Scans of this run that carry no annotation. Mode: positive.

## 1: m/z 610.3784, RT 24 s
73.0517,3.9%
136.0670,100.0%
221.0900,14.2%
267.0173,3.9%
281.0610,15.9%
355.0877,43.3%
401.0086,3.9%
415.0431,10.8%
577.1649,3.9%
579.3278,3.9%

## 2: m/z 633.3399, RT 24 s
109.1006,5.9%
121.1075,5.9%
127.1113,11.8%
135.1211,5.9%
136.0654,11.8%
161.1502,5.9%
163.1581,5.9%
189.1726,5.9%
203.1835,5.9%
217.1955,5.9%
221.0921,8.9%
223.9853,5.9%
250.9991,59.1%
255.2181,5.9%
265.0139,5.9%
283.2541,5.9%
355.0771,11.8%
365.3352,23.0%
381.3254,11.8%
383.3452,21.3%
505.2003,5.9%
561.2922,29.6%
577.3168,5.9%
579.2973,14.7%
588.3026,54.3%
606.3206,100.0%
615.3165,11.8%
633.3443,20.4%

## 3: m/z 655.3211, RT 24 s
48.0766,4.6%
163.1383,4.6%
181.0562,4.6%
181.8817,4.6%
250.9857,4.6%
272.9797,100.0%
287.0797,4.6%
296.2672,4.6%
305.0887,4.6%
365.3218,4.6%
383.3480,9.2%
399.1870,4.6%
472.8002,4.6%
489.6572,4.6%
505.2066,4.6%
523.1441,4.6%
530.0746,4.6%
561.3121,4.6%
567.3583,4.6%
573.7262,4.6%
579.3041,9.2%
588.3127,9.2%
590.3325,4.6%
595.6370,4.6%
604.2703,4.6%
606.3310,13.8%
628.3250,4.6%
633.3549,4.6%

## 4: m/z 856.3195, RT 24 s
94.1145,10.6%
113.1419,10.6%
126.0661,10.6%
140.9210,10.6%
187.0504,10.6%
217.1624,10.6%
219.2779,10.6%
244.2475,10.6%
249.2854,10.6%
272.9774,21.1%
340.7781,10.6%
372.4313,10.6%
379.8915,10.6%
389.1121,10.6%
458.6522,10.6%
462.5339,10.6%
466.4806,10.6%
473.9805,42.2%
550.6024,10.6%
606.9609,10.6%
655.3364,21.1%
706.2460,10.6%
706.7391,10.6%
784.2825,21.1%
811.3260,31.7%
829.3182,100.0%
838.2866,31.7%
856.3311,65.1%

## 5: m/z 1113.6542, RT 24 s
191.9527,6.8%
206.8499,6.8%
248.1815,6.8%
251.0057,6.8%
261.8183,6.8%
263.2119,6.8%
263.7297,6.8%
282.8096,6.8%
334.0919,6.8%
338.0879,6.8%
350.2080,6.8%
381.2870,6.8%
381.4215,6.8%
383.3397,6.8%
473.9652,13.7%
495.2834,13.7%
500.1085,6.8%
535.0335,6.8%
588.2855,6.8%
606.3414,20.5%
607.3419,6.8%
609.9839,6.8%
615.3200,13.7%
631.3335,6.8%
633.3267,50.0%
829.3021,13.7%
1015.6675,13.7%
1113.6544,100.0%

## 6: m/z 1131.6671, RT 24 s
171.9714,2.8%
249.7849,2.8%
250.9924,2.8%
274.3141,2.8%
280.7878,2.8%
283.1288,2.8%
383.3452,5.6%
408.8193,2.8%
432.2417,2.8%
437.2613,2.8%
440.6798,2.8%
456.7850,2.8%
474.7886,2.8%
502.5945,2.8%
506.8347,2.8%
521.6119,2.8%
523.3627,2.8%
588.3230,5.6%
606.3206,52.9%
607.3246,5.6%
615.3339,5.6%
633.3372,43.0%
688.3699,5.6%
977.0312,5.6%
1033.6620,5.6%
1051.6823,5.6%
1113.6591,13.9%
1131.6750,100.0%

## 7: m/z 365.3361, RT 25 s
57.0683,40.0%
65.9810,20.0%
67.0515,40.0%
69.0640,40.0%
71.0862,20.0%
81.0669,20.0%
89.0524,40.0%
90.0631,20.0%
93.0658,20.0%
94.0826,20.0%
95.0817,20.0%
107.0846,20.0%
109.0935,20.0%
119.0804,20.0%
123.1072,20.0%
133.0939,40.0%
145.0973,20.0%
147.0965,20.0%
150.0548,20.0%
159.1079,100.0%
161.1226,40.0%
163.0639,20.0%
173.1275,20.0%
182.0807,20.0%
187.1425,20.0%
189.1510,20.0%
199.1285,20.0%
269.2125,40.0%

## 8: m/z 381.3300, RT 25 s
71.0867,100.0%
81.0793,33.3%
93.0703,66.7%
95.0891,66.7%
105.0738,66.7%
107.0872,66.7%
119.0914,66.7%
121.1028,66.7%
123.1202,33.3%
127.1145,100.0%
131.0888,33.3%
133.1111,33.3%
135.1244,33.3%
143.0898,66.7%
145.1074,33.3%
147.1000,33.3%
149.1405,33.3%
157.1029,66.7%
159.1281,33.3%
161.1395,66.7%
162.1383,33.3%
163.1491,33.3%
171.1210,33.3%
181.0695,33.3%
185.1333,33.3%
186.1366,33.3%
213.1775,66.7%
365.3245,66.7%

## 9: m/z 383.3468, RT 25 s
43.0554,19.8%
69.0761,13.2%
71.0512,19.8%
79.0560,13.2%
81.0730,26.4%
83.0898,13.2%
95.0863,67.0%
107.0872,40.4%
109.1065,45.4%
121.1028,33.0%
127.1176,50.8%
133.1014,19.8%
135.1195,26.4%
147.1205,33.0%
149.1354,48.3%
159.1263,26.4%
161.1359,100.0%
175.1522,44.3%
189.1688,46.7%
201.1713,33.0%
203.1875,26.4%
215.1870,26.4%
217.2038,19.8%
243.2141,19.8%
255.2316,19.8%
297.2768,19.8%
365.3379,33.0%
383.3480,67.3%

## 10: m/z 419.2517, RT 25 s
40.9560,11.4%
43.0563,22.8%
45.0354,11.4%
57.0734,45.5%
71.0879,56.9%
78.9623,11.4%
85.1015,100.0%
89.0592,22.8%
90.0661,11.4%
93.0784,11.4%
119.0884,11.4%
123.0593,11.4%
127.1145,11.4%
133.1128,11.4%
134.0614,11.4%
149.0273,79.9%
155.0260,11.4%
161.1448,11.4%
170.0985,11.4%
175.1522,11.4%
190.0609,11.4%
215.1870,22.8%
251.0570,45.5%
255.2271,22.8%
307.1270,56.9%
363.1841,56.9%
365.3298,22.8%
383.3480,22.8%

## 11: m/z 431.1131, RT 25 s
153.0046,3.2%
185.0664,4.7%
257.1030,13.3%
261.0321,88.8%
337.0654,35.4%
431.1147,100.0%

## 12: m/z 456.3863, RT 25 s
89.0606,5.4%
133.0933,5.4%
153.0080,5.4%
257.1098,5.4%
261.0276,54.8%
337.0654,36.1%
349.1253,5.4%
350.1449,5.4%
431.1088,100.0%

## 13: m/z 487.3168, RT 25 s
47.9627,3.1%
57.0713,3.1%
75.0300,3.1%
83.0936,6.3%
83.9696,3.1%
103.1080,3.1%
109.0992,3.1%
124.0732,3.1%
149.0084,3.1%
151.0620,3.1%
166.0103,3.1%
182.9161,3.1%
193.0856,3.1%
198.1034,3.1%
199.1075,3.1%
221.2510,3.1%
233.8101,3.1%
263.0591,6.3%
265.7374,3.1%
275.3182,3.1%
279.0901,3.1%
285.7122,3.1%
294.1520,3.1%
319.1231,12.5%
342.1233,3.1%
375.1920,100.0%
409.3309,6.3%
431.2430,18.7%

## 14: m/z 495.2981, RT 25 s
69.0750,6.3%
73.0637,4.2%
97.0658,8.4%
109.1036,6.3%
115.0785,8.4%
121.1075,6.3%
123.1202,4.2%
133.1046,4.2%
135.1228,4.2%
147.1188,4.2%
157.1064,8.4%
159.1192,6.3%
171.1247,4.2%
173.1344,4.2%
213.1652,4.2%
245.2347,4.2%
253.2037,43.0%
255.0744,6.3%
271.2086,4.2%
283.2470,10.5%
308.2709,4.2%
351.1739,100.0%
375.1811,10.5%
413.3356,4.2%
415.3466,4.2%
431.2460,4.2%
461.0994,4.2%
495.2928,12.1%

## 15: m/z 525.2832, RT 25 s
61.9854,16.7%
69.0703,33.3%
98.9915,16.7%
142.9402,66.7%
166.1516,16.7%
167.8606,16.7%
169.8988,16.7%
201.0517,16.7%
201.9634,16.7%
247.0802,16.7%
251.7901,16.7%
253.2059,50.0%
253.8078,16.7%
264.2892,16.7%
283.2564,33.3%
319.2135,16.7%
325.2909,16.7%
342.7162,16.7%
348.1649,16.7%
350.2343,16.7%
351.1791,100.0%
359.8493,33.3%
415.3295,16.7%
424.9130,16.7%
433.0953,16.7%
456.8091,16.7%
495.3053,16.7%
508.3323,16.7%

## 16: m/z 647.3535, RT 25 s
61.8947,14.3%
126.8405,14.3%
154.9962,14.3%
164.2135,14.3%
193.0739,14.3%
218.2780,14.3%
222.1487,14.3%
236.0719,14.3%
248.2081,14.3%
250.9902,14.3%
251.8035,14.3%
263.9991,14.3%
265.0048,100.0%
276.1117,14.3%
297.7422,14.3%
321.3412,14.3%
323.8174,14.3%
363.3314,14.3%
369.3135,14.3%
381.3227,14.3%
383.3204,14.3%
389.3866,14.3%
397.3163,14.3%
399.9061,14.3%
420.2588,14.3%
565.1878,28.7%
579.3210,28.7%
606.3414,28.7%

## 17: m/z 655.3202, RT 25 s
69.0738,9.5%
130.0739,9.5%
139.1134,9.5%
154.8178,9.5%
199.1155,9.5%
207.8820,9.5%
211.1796,9.5%
237.1961,9.5%
257.2766,9.5%
264.2001,9.5%
265.0162,19.0%
272.9843,100.0%
294.0315,9.5%
360.2093,9.5%
365.0103,9.5%
383.4002,9.5%
402.8682,9.5%
418.0807,9.5%
419.3575,9.5%
453.2715,9.5%
483.9734,9.5%
487.4858,9.5%
505.4088,9.5%
568.4668,9.5%
577.8370,9.5%
636.6059,19.0%
647.4919,19.0%
655.3184,53.6%

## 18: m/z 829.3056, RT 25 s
75.8797,9.9%
80.0726,9.9%
88.9360,9.9%
105.8907,9.9%
123.0968,9.9%
140.8343,9.9%
147.8715,9.9%
152.0378,9.9%
172.1465,9.9%
196.2405,9.9%
206.8842,9.9%
237.7852,9.9%
246.0981,9.9%
257.2698,9.9%
261.2252,9.9%
272.9866,9.9%
278.7802,9.9%
326.8516,9.9%
342.2507,9.9%
342.9608,9.9%
407.8538,9.9%
441.7367,9.9%
457.7828,9.9%
708.8403,19.8%
784.3022,71.5%
802.2766,67.7%
811.3060,65.1%
829.2939,100.0%

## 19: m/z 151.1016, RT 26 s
43.9105,42.8%
45.0332,42.8%
46.9420,42.8%
47.9107,42.8%
52.0589,42.8%
53.9836,42.8%
55.0409,42.8%
56.8953,42.8%
58.0898,42.8%
65.0313,100.0%
66.0838,42.8%
68.0448,42.8%
69.9039,42.8%
76.9328,50.0%
79.0500,50.0%
80.8987,42.8%
83.0668,42.8%
85.9072,42.8%
89.8912,42.8%
91.0514,50.0%
93.0658,42.8%
95.9483,42.8%
103.0928,42.8%
107.1326,42.8%
110.9049,42.8%
111.8883,42.8%
135.0334,50.0%
143.0008,50.0%

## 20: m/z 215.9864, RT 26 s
90.0354,11.0%
106.0325,11.0%
109.0419,5.5%
134.0077,100.0%
141.9790,5.5%
153.9883,5.5%
169.9758,5.5%
197.9748,8.2%

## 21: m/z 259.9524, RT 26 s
72.8920,50.0%
78.0409,50.0%
81.0717,100.0%
83.0462,50.0%
95.0301,50.0%
99.0503,100.0%
105.0723,50.0%
127.0622,50.0%
131.0181,50.0%
133.0317,50.0%
134.0109,100.0%
135.0819,50.0%
137.8548,50.0%
142.9536,50.0%
151.0759,50.0%
162.0899,50.0%
163.0863,50.0%
166.8915,42.8%
167.1058,42.8%
171.0530,42.8%
173.0531,42.8%
179.0460,42.8%
180.0610,42.8%
181.2283,42.8%
189.1552,50.0%
195.0100,50.0%
200.1520,50.0%
208.9512,50.0%

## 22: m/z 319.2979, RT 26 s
45.0354,100.0%
57.0723,50.0%
67.8980,25.0%
69.0668,25.0%
71.0879,50.0%
82.0936,25.0%
83.0936,25.0%
85.1093,25.0%
89.0606,75.0%
95.0534,25.0%
109.0492,25.0%
136.0654,25.0%
139.0106,25.0%
151.0569,25.0%
153.8070,25.0%
157.0589,25.0%
158.0344,25.0%
194.7981,25.0%
203.1535,25.0%
205.0106,21.4%
208.1232,21.4%
209.1361,21.4%
209.8847,21.4%
210.1841,21.4%
222.9726,25.0%
284.8363,50.0%
300.0310,25.0%
302.1477,25.0%

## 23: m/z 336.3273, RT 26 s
43.0563,16.5%
45.0344,53.3%
55.0573,16.5%
57.0723,24.7%
67.0576,32.9%
69.0715,32.9%
70.0737,8.2%
71.0867,60.8%
73.0673,16.5%
79.0585,8.2%
81.0717,16.5%
83.0872,32.9%
85.1041,32.9%
89.0606,100.0%
91.0531,8.2%
93.0744,32.9%
95.0863,74.5%
97.1046,32.9%
99.0880,8.2%
107.0857,24.7%
109.0992,24.7%
110.1070,16.5%
119.0899,16.5%
123.1186,16.5%
133.0917,16.5%
147.1256,16.5%
151.1018,24.7%
301.2957,16.5%

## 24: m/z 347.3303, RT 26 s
60.9925,33.3%
69.0761,33.3%
71.0856,33.3%
85.0990,33.3%
89.0632,100.0%
95.0822,66.7%
98.9859,33.3%
109.1094,33.3%
119.0546,33.3%
123.1186,33.3%
133.0933,33.3%
165.1568,33.3%
175.0090,33.3%
179.1175,33.3%
229.7769,28.6%
230.8091,28.6%
233.2452,28.6%
234.0207,28.6%
237.0121,28.6%
238.1450,28.6%
238.9156,28.6%
241.7675,33.3%
249.1966,33.3%
269.0858,33.3%
277.0699,33.3%
291.7898,33.3%
306.3443,33.3%
330.2090,33.3%

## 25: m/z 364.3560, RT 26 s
42.0451,25.0%
45.0344,50.0%
57.0713,25.0%
71.0879,50.0%
73.0793,25.0%
78.1030,25.0%
78.9860,25.0%
81.0730,25.0%
85.1041,25.0%
89.0646,100.0%
90.0381,25.0%
113.1419,25.0%
119.9857,25.0%
121.0704,50.0%
123.0562,25.0%
127.1572,25.0%
132.0738,25.0%
135.0836,25.0%
151.1432,25.0%
153.1002,25.0%
163.0827,25.0%
180.1214,25.0%
181.0846,25.0%
194.2395,25.0%
198.9232,25.0%
216.2769,25.0%
226.1125,50.0%
258.0932,25.0%

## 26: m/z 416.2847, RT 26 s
45.0335,10.1%
57.0734,15.2%
71.0891,15.2%
85.1028,15.2%
89.0606,100.0%
97.1046,5.1%
99.1174,20.2%
102.0221,5.1%
111.0528,5.1%
113.1299,5.1%
120.0812,5.1%
127.1557,5.1%
129.0565,10.1%
133.0868,39.2%
151.1001,90.1%
158.0414,5.1%
169.2016,15.2%
184.8332,5.1%
186.0216,5.1%
209.0203,5.1%
214.2356,5.1%
228.2053,5.1%
238.2405,5.1%
243.2908,5.1%
246.7909,5.1%
257.2585,5.1%
319.3014,40.0%
327.9756,10.1%

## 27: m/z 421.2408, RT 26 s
40.0313,8.9%
44.9844,7.7%
47.9121,7.7%
49.9409,7.7%
60.8949,8.9%
85.1015,8.9%
89.0685,8.9%
121.1415,8.9%
149.0273,8.9%
151.0931,17.9%
159.0909,8.9%
168.8398,8.9%
168.9951,8.9%
200.2335,8.9%
213.8840,8.9%
232.7540,8.9%
236.8996,8.9%
266.0490,8.9%
307.1739,8.9%
319.3064,7.7%
319.9169,7.7%
320.0677,7.7%
336.3304,8.9%
341.2790,100.0%
347.0801,8.9%
373.7044,8.9%
397.3107,8.9%
405.3656,8.9%

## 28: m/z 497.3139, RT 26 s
69.0750,10.2%
97.0686,10.2%
157.1064,5.1%
161.1395,12.8%
255.2226,14.5%
285.2681,7.7%
341.2868,5.1%
353.1915,100.0%
497.3122,20.7%

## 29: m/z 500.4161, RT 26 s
67.0714,25.0%
89.0619,50.0%
97.0658,25.0%
108.9979,25.0%
115.0755,25.0%
133.0933,25.0%
146.1335,25.0%
177.1237,25.0%
207.1107,25.0%
229.1021,25.0%
233.1701,25.0%
277.2243,25.0%
301.0567,25.0%
316.2750,25.0%
329.9307,21.4%
333.2986,25.0%
336.0418,21.4%
353.1941,100.0%
355.1910,25.0%
356.2088,25.0%
360.1613,25.0%
379.9189,21.4%
380.7000,21.4%
385.3648,25.0%
427.3092,25.0%
464.2886,25.0%
483.3985,25.0%
497.4030,50.0%

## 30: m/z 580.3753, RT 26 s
89.0606,50.0%
104.1036,25.0%
132.9733,25.0%
133.0917,50.0%
173.8712,25.0%
177.1181,50.0%
213.0852,25.0%
233.1894,25.0%
262.0230,25.0%
277.2150,25.0%
321.2405,25.0%
340.1713,25.0%
342.4067,25.0%
355.1751,25.0%
374.8083,25.0%
377.3210,25.0%
382.3718,25.0%
405.2751,25.0%
413.4785,25.0%
427.3208,100.0%
432.1716,25.0%
457.9872,25.0%
483.3954,75.0%
491.2320,25.0%
500.4229,50.0%
507.8381,25.0%
509.9686,25.0%
528.5712,25.0%

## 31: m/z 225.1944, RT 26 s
55.9128,33.3%
77.0093,33.3%
81.0656,100.0%
95.0803,33.3%
101.9403,33.3%
144.9044,28.6%
145.1413,28.6%
145.8091,28.6%
146.0876,28.6%
149.8672,28.6%
151.0117,28.6%
151.8833,28.6%
152.0479,28.6%
153.0025,28.6%
153.9304,28.6%
158.9378,28.6%
161.7994,28.6%
165.8301,28.6%
167.0157,33.3%
168.8094,28.6%
169.2168,28.6%
169.9324,28.6%
178.9390,28.6%
180.1894,28.6%
181.7926,28.6%
191.0304,28.6%
192.0184,28.6%
208.8341,33.3%

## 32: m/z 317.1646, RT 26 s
41.0406,26.7%
51.9673,13.3%
57.0702,86.0%
72.8884,13.3%
89.8848,13.3%
107.0494,13.3%
109.1109,26.7%
121.0688,26.7%
123.0500,13.3%
147.0915,53.3%
149.0959,40.0%
166.0629,13.3%
172.9995,13.3%
186.0408,13.3%
187.2292,13.3%
197.1057,13.3%
205.0307,100.0%
207.1431,13.3%
209.8786,11.4%
212.0648,13.3%
226.2774,13.3%
253.0964,26.7%
259.1487,13.3%
261.0934,40.0%
275.2273,13.3%
296.3543,13.3%
300.0407,13.3%
308.1451,13.3%

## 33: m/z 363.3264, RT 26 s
45.0363,40.0%
57.0702,40.0%
71.0879,40.0%
79.8753,20.0%
89.0619,100.0%
97.1046,20.0%
113.0507,20.0%
118.0692,20.0%
121.1044,20.0%
133.0868,40.0%
157.1012,20.0%
192.0247,20.0%
193.7678,20.0%
195.1396,20.0%
203.1775,20.0%
205.0267,20.0%
218.1929,20.0%
220.7684,20.0%
221.0253,20.0%
222.7817,20.0%
235.7783,17.1%
236.1691,17.1%
237.1679,17.1%
238.0475,17.1%
238.1928,17.1%
242.2441,20.0%
246.0298,20.0%
301.3445,40.0%

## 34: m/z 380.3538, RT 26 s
45.0344,42.8%
57.0734,25.7%
59.0340,8.6%
71.0891,34.3%
81.0730,8.6%
85.1028,25.7%
89.0632,100.0%
94.8959,8.6%
97.1018,8.6%
107.0726,17.1%
115.0709,8.6%
127.1509,8.6%
133.0901,42.8%
151.1001,8.6%
169.1632,8.6%
177.1199,17.1%
177.2284,8.6%
195.1298,25.7%
229.0383,8.6%
230.8732,7.3%
231.2620,7.3%
232.0256,7.3%
234.0164,7.3%
268.7240,8.6%
279.1136,17.1%
311.9163,8.6%
340.9390,8.6%
363.3073,8.6%

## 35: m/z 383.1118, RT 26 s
109.0302,5.0%
153.0046,4.5%
197.0663,4.3%
261.0276,100.0%
273.1028,5.8%
274.1140,3.0%
289.0595,11.4%
355.0745,9.7%
383.1086,40.9%

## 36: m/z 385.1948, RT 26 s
79.0548,17.1%
91.0584,17.1%
109.0316,17.1%
153.0080,8.5%
154.9962,8.5%
171.1228,8.5%
175.0704,8.5%
177.0994,8.5%
181.0619,8.5%
187.8027,8.5%
191.1397,8.5%
197.0663,8.5%
219.1738,8.5%
232.0898,8.5%
244.0762,8.5%
255.2226,8.5%
257.1188,8.5%
261.0321,100.0%
262.0344,34.2%
263.0250,80.3%
289.0643,17.1%
290.0615,17.1%
291.0653,25.6%
302.1428,17.1%
355.0719,17.1%
357.0634,25.6%
383.1224,34.2%
385.1993,45.9%

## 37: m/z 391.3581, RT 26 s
45.0354,3.3%
57.0713,22.7%
71.0891,22.5%
89.0659,6.7%
104.0262,3.3%
121.0286,3.3%
123.0375,3.3%
133.0657,3.3%
149.0290,100.0%
151.0534,3.3%
161.0485,3.3%
166.0031,3.3%
167.0314,6.7%
167.1858,3.3%
187.0043,3.3%
249.2343,3.3%
253.2216,3.3%
254.1080,3.3%
261.1048,3.3%
263.0318,10.0%
271.2016,3.3%
278.3088,3.3%
283.8670,3.3%
309.9164,3.3%
332.1296,3.3%
384.9428,3.3%
385.2020,6.7%
388.7795,3.3%

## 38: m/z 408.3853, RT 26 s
45.0325,50.0%
46.0387,25.0%
60.9695,25.0%
69.0575,25.0%
71.0856,50.0%
73.0685,25.0%
85.0678,25.0%
89.0592,100.0%
99.0685,25.0%
127.1541,25.0%
133.0949,25.0%
138.8201,25.0%
149.0341,50.0%
152.1591,25.0%
153.9343,25.0%
155.1327,25.0%
161.9307,25.0%
189.1069,25.0%
191.0872,25.0%
231.1423,25.0%
262.9064,25.0%
285.1827,25.0%
288.2071,25.0%
294.2918,25.0%
346.7947,25.0%
376.7207,25.0%
383.1499,25.0%
386.2702,25.0%

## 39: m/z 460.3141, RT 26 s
43.0194,4.2%
45.0344,21.1%
57.0734,8.4%
71.0903,12.7%
83.0898,8.4%
85.1028,16.9%
89.0592,73.2%
99.1216,8.4%
113.1389,4.2%
117.0923,12.7%
127.1509,4.2%
131.0728,4.2%
133.0917,52.4%
135.1048,4.2%
148.1673,4.2%
151.1018,16.9%
169.2089,8.4%
177.1218,28.7%
195.1337,81.0%
210.1658,4.2%
216.0496,4.2%
218.0434,4.2%
237.9369,4.2%
239.1502,4.2%
257.2675,8.4%
275.2739,8.4%
337.1273,8.4%
363.3260,100.0%

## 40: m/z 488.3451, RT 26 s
45.0344,21.9%
70.0655,11.0%
85.1015,21.9%
89.0632,43.9%
97.1032,11.0%
99.1174,21.9%
107.0756,11.0%
133.0949,43.9%
151.1035,11.0%
177.1199,11.0%
183.0777,11.0%
195.1317,43.9%
196.8651,11.0%
197.2182,11.0%
223.0545,11.0%
269.3002,11.0%
285.2966,21.9%
299.1528,11.0%
327.2634,11.0%
345.8950,11.0%
347.3472,11.0%
359.2257,11.0%
362.0146,11.0%
363.3287,32.9%
365.1606,21.9%
376.1781,11.0%
391.0134,11.0%
391.3692,100.0%

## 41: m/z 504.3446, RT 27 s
43.0544,4.4%
45.0335,7.3%
57.0723,5.8%
71.0867,5.8%
85.1041,9.6%
89.0606,42.1%
97.1032,4.4%
113.1359,4.4%
117.0954,4.4%
133.0884,53.3%
169.1998,5.8%
177.1181,14.3%
195.1298,4.4%
213.2329,5.8%
221.1402,4.4%
239.1589,24.7%
257.2608,11.0%
301.2908,9.7%
375.1893,5.8%
391.3525,4.4%
407.3544,100.0%
424.3714,7.3%
431.2518,7.3%
487.3152,4.4%

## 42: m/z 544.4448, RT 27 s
57.0713,14.7%
63.0087,14.7%
89.0646,29.5%
130.9344,14.7%
133.0884,44.2%
177.1143,29.5%
205.1676,14.7%
213.2206,14.7%
221.1590,14.7%
239.1502,29.5%
243.9686,14.7%
257.2518,29.5%
261.2433,14.7%
277.1916,14.7%
289.2698,14.7%
294.8056,14.7%
301.2908,14.7%
333.2832,14.7%
347.2817,14.7%
365.2573,14.7%
375.1974,14.7%
379.3165,14.7%
405.0657,14.7%
407.3629,100.0%
433.3703,14.7%
441.8637,14.7%
462.7878,14.7%
527.4183,44.2%

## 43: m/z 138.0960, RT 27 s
44.9842,42.8%
50.9385,42.8%
53.9268,42.8%
57.0502,42.8%
61.9687,42.8%
65.0358,100.0%
66.0564,42.8%
69.0418,50.0%
76.0761,42.8%
78.0288,50.0%
79.0550,42.8%
79.9761,42.8%
81.1150,42.8%
82.0110,42.8%
85.1184,42.8%
91.0514,42.8%
91.9574,42.8%
93.0373,50.0%
94.0608,50.0%
96.0833,42.8%
97.9909,42.8%
103.9321,42.8%
104.8683,42.8%
106.0763,42.8%
108.0363,50.0%
109.0509,42.8%
109.9804,42.8%
121.0189,50.0%

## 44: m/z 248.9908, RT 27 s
52.9127,28.6%
57.0341,28.6%
58.9066,28.6%
62.9830,100.0%
81.0350,33.3%
96.0081,33.3%
110.0598,33.3%
126.0566,33.3%
130.0611,33.3%
151.0310,33.3%
153.1576,33.3%
166.8988,28.6%
167.1095,28.6%
169.0280,33.3%
169.9794,28.6%
170.8509,28.6%
170.9850,28.6%
171.1449,28.6%
173.0013,28.6%
174.8845,28.6%
175.1894,28.6%
176.0461,33.3%
176.9273,28.6%
177.1125,33.3%
177.9626,28.6%
187.1331,28.6%
202.0253,33.3%
232.0534,33.3%

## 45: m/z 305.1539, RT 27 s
53.9471,100.0%
67.0576,100.0%
111.0617,100.0%
121.0410,100.0%
128.0749,100.0%
168.0009,100.0%
168.9878,100.0%
173.1751,100.0%
189.9776,100.0%
197.0466,85.7%
198.1331,100.0%
198.7686,85.7%
199.7923,85.7%
203.9435,85.7%
205.0529,85.7%
207.0116,85.7%
207.1835,85.7%
208.0786,85.7%
212.7755,85.7%
213.0298,85.7%
214.2479,85.7%
216.0372,85.7%
216.1425,85.7%
216.2500,85.7%
218.1742,85.7%
222.7712,100.0%
224.9834,100.0%
250.1426,100.0%

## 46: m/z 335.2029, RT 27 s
41.0379,20.0%
43.0554,40.0%
49.0471,20.0%
55.0583,20.0%
57.0745,40.0%
67.0576,60.0%
69.0726,80.0%
70.0490,20.0%
71.0879,40.0%
79.0548,60.0%
81.0730,60.0%
83.0860,100.0%
85.1041,60.0%
87.0259,20.0%
90.0567,40.0%
93.0703,20.0%
95.0877,80.0%
97.1032,60.0%
99.0866,20.0%
101.0619,40.0%
107.0886,20.0%
109.1036,60.0%
111.0854,40.0%
113.0985,40.0%
115.0740,20.0%
121.1059,40.0%
149.1337,40.0%
163.1545,60.0%

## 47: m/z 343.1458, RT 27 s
40.9992,50.0%
42.0424,42.8%
45.0363,42.8%
59.0750,100.0%
105.0363,50.0%
120.9266,50.0%
122.8443,50.0%
127.1145,50.0%
132.0528,50.0%
154.9805,50.0%
166.9878,50.0%
171.0144,50.0%
175.7982,50.0%
210.8182,50.0%
211.1408,50.0%
222.8677,42.8%
224.2420,42.8%
224.9876,42.8%
226.9459,42.8%
228.0270,42.8%
229.9793,42.8%
231.2214,42.8%
233.1229,42.8%
234.0272,42.8%
245.9262,42.8%
250.9612,50.0%
269.9625,50.0%
311.1795,50.0%

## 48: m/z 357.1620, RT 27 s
69.0621,33.3%
95.0850,33.3%
107.0523,66.7%
119.0914,33.3%
136.0703,100.0%
141.0562,33.3%
167.9990,33.3%
171.0842,33.3%
193.1716,33.3%
223.9727,33.3%
237.7852,28.6%
237.9000,28.6%
241.9358,28.6%
242.7957,28.6%
250.9968,100.0%
251.8793,28.6%
253.0583,28.6%
254.0408,28.6%
254.8612,33.3%
255.1754,28.6%
256.9678,28.6%
257.1233,28.6%
268.0632,33.3%
284.0423,33.3%
314.3559,33.3%
328.2124,33.3%
333.2601,33.3%
334.1998,33.3%

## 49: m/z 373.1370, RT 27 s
59.9608,33.3%
73.0481,66.7%
115.1388,33.3%
123.0562,100.0%
126.1150,33.3%
129.0677,33.3%
155.1397,33.3%
169.0883,33.3%
169.8072,33.3%
227.9166,33.3%
228.0800,28.6%
231.0397,28.6%
232.0555,28.6%
233.7585,28.6%
234.8276,28.6%
238.2275,28.6%
239.8157,28.6%
242.1195,28.6%
245.1357,28.6%
249.0768,28.6%
250.1004,28.6%
251.8592,28.6%
251.9886,28.6%
279.0173,33.3%
312.7508,33.3%
321.2757,33.3%
338.1111,66.7%
345.2602,33.3%

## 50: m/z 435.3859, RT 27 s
83.0847,50.0%
89.0619,100.0%
98.9971,50.0%
137.0656,50.0%
163.0378,50.0%
185.0511,50.0%
203.0313,50.0%
214.1122,50.0%
242.9556,50.0%
263.0705,50.0%
279.1370,42.8%
279.8442,42.8%
280.0394,42.8%
281.2024,42.8%
281.8957,42.8%
283.9925,42.8%
284.9976,42.8%
287.7778,42.8%
288.0616,42.8%
290.1166,50.0%
293.7424,42.8%
295.8441,42.8%
297.0467,42.8%
313.2331,50.0%
320.9484,50.0%
365.2385,50.0%
393.4599,50.0%
404.4465,50.0%

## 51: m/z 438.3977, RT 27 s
45.0344,100.0%
57.0723,100.0%
71.0891,50.0%
83.0885,50.0%
89.0659,100.0%
113.1374,50.0%
133.0965,100.0%
151.0914,50.0%
157.1223,50.0%
168.1630,50.0%
177.1181,50.0%
239.1676,50.0%
267.9826,50.0%
270.0826,100.0%
282.0231,42.8%
283.1311,42.8%
284.8481,42.8%
285.2278,42.8%
290.1046,42.8%
293.1935,42.8%
294.2798,42.8%
297.8975,42.8%
302.2552,42.8%
302.9372,42.8%
306.0836,42.8%
340.3138,50.0%
377.2446,50.0%
404.4183,50.0%

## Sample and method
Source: Homo sapiens
MS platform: ABI Sciex 6600 TripleTOF
Material: breast cancer cells
Genotype: wild type
Strain: MCF-7
Sample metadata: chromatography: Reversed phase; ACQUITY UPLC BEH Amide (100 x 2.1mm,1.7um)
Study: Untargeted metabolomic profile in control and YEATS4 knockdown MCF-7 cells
